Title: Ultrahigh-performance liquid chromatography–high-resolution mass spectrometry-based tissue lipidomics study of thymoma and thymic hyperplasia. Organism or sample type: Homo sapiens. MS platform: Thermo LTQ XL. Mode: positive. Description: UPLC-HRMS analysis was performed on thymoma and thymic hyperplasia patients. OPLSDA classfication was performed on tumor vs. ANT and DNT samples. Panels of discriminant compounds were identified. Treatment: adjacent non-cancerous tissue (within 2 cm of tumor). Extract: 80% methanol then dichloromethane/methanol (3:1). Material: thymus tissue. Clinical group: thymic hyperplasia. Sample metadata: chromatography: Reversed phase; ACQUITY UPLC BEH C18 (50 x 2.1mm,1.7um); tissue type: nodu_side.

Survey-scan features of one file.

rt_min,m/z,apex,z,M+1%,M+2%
6.69,759.144,2.5e4,-,-,-
6.69,758.981,1.9e4,-,-,-
6.69,759.860,1.5e4,-,-,-
6.69,1173.334,1.4e4,-,-,-
6.69,199.904,1.4e4,-,-,-
6.71,758.730,7.9e4,1,40,-
6.71,758.395,6.2e4,3,93,-
6.71,199.954,5.4e4,-,-,-
6.71,758.351,5.1e4,2,72,-
6.71,758.882,3.3e4,3,73,-
6.71,758.929,3.1e4,2,99,-
6.71,758.909,2.8e4,2,108,-
6.71,799.808,2.7e4,-,-,-
6.71,759.004,2.3e4,-,-,-
6.71,758.234,2.3e4,-,-,-
6.71,758.147,2.1e4,-,-,-
6.71,618.448,2.0e4,-,-,-
6.71,790.535,2.0e4,-,-,-
6.71,759.276,1.9e4,2,117,-
6.71,1157.325,1.8e4,-,-,-
6.71,846.541,1.4e4,-,-,-
6.72,758.363,4.4e4,3,169,-
6.72,812.542,3.3e4,-,-,-
6.72,797.526,3.0e4,-,-,-
6.72,758.137,1.8e4,-,-,-
6.72,758.051,1.5e4,-,-,-
6.72,1185.848,1.5e4,-,-,-
6.74,759.634,9.8e4,-,-,-
6.74,784.644,7.9e4,-,-,-
6.74,198.075,7.6e4,-,-,-
6.74,784.524,6.4e4,-,-,-
6.74,759.465,2.5e4,2,63,-
6.74,782.514,1.9e4,-,-,-
6.74,197.994,1.8e4,-,-,-
6.74,792.292,1.3e4,-,-,-
6.75,759.484,4.9e4,-,-,-
6.75,784.683,4.4e4,-,-,-
6.75,757.571,3.0e4,-,-,-
6.75,171.352,2.3e4,-,-,-
6.75,199.950,2.1e4,-,-,-
6.75,784.424,1.6e4,-,-,-
6.75,784.371,1.5e4,3,171,-
6.75,759.839,1.4e4,-,-,-
6.75,791.052,1.4e4,-,-,-
6.77,783.540,2.5e4,-,-,-
6.77,786.625,2.4e4,-,-,-
6.77,196.399,2.1e4,-,-,-
6.77,703.611,1.8e4,-,-,-
6.77,700.518,1.4e4,-,-,-
6.78,785.553,9.3e4,1,26,-
6.78,785.527,3.2e4,-,-,-
6.78,785.658,2.8e4,-,-,-
6.78,192.856,2.6e4,-,-,-
6.78,758.289,1.9e4,-,-,-
6.78,740.493,1.9e4,-,-,-
6.78,171.464,1.6e4,-,-,-
6.78,718.594,1.5e4,-,-,-
6.80,198.076,5.5e4,-,-,-
6.80,196.149,4.1e4,-,-,-
6.80,783.549,2.9e4,-,-,-
6.80,758.313,2.4e4,-,-,-
6.80,785.671,2.1e4,-,-,-
6.80,808.556,2.0e4,-,-,-
6.80,822.540,1.7e4,1,61,-
6.81,854.573,1.0e5,1,34,14
6.81,782.608,5.4e4,-,-,-
6.81,705.616,5.2e4,-,-,-
6.81,705.569,4.6e4,-,-,-
6.81,758.384,3.2e4,-,-,-
6.81,876.558,1.8e4,-,-,-
6.81,618.436,1.6e4,-,-,-
6.81,743.579,1.2e4,-,-,-
6.84,784.470,2.2e4,-,-,-
6.84,727.574,1.4e4,-,-,-
6.84,176.400,1.2e4,-,-,-
6.86,758.439,3.4e4,-,-,-
6.86,386.353,1.4e4,-,-,-
6.86,794.592,1.1e4,-,-,-
6.88,632.524,8.6e4,1,49,-
6.88,430.408,1.3e4,-,-,-
6.90,782.619,2.2e4,-,-,-
6.90,705.632,2.1e4,-,-,-
6.90,932.622,1.5e4,-,-,-
6.90,705.548,1.4e4,-,-,-
6.90,429.372,1.2e4,-,-,-
6.91,198.073,5.2e4,-,-,-
6.91,757.554,1.7e4,-,-,-
6.91,957.528,1.3e4,-,-,-
6.91,758.885,1.3e4,-,-,-
6.93,818.603,7.4e4,1,50,-
6.93,627.534,4.0e4,1,43,-
6.93,705.565,3.3e4,1,43,-
6.93,767.559,2.8e4,-,-,-
6.93,781.621,2.4e4,-,-,-
6.93,759.429,1.6e4,-,-,-
6.93,760.641,1.5e4,-,-,-
6.93,241.573,1.2e4,-,-,-
6.94,930.605,3.7e4,1,54,-
6.94,782.540,3.2e4,-,-,-
6.94,524.502,2.9e4,-,-,-
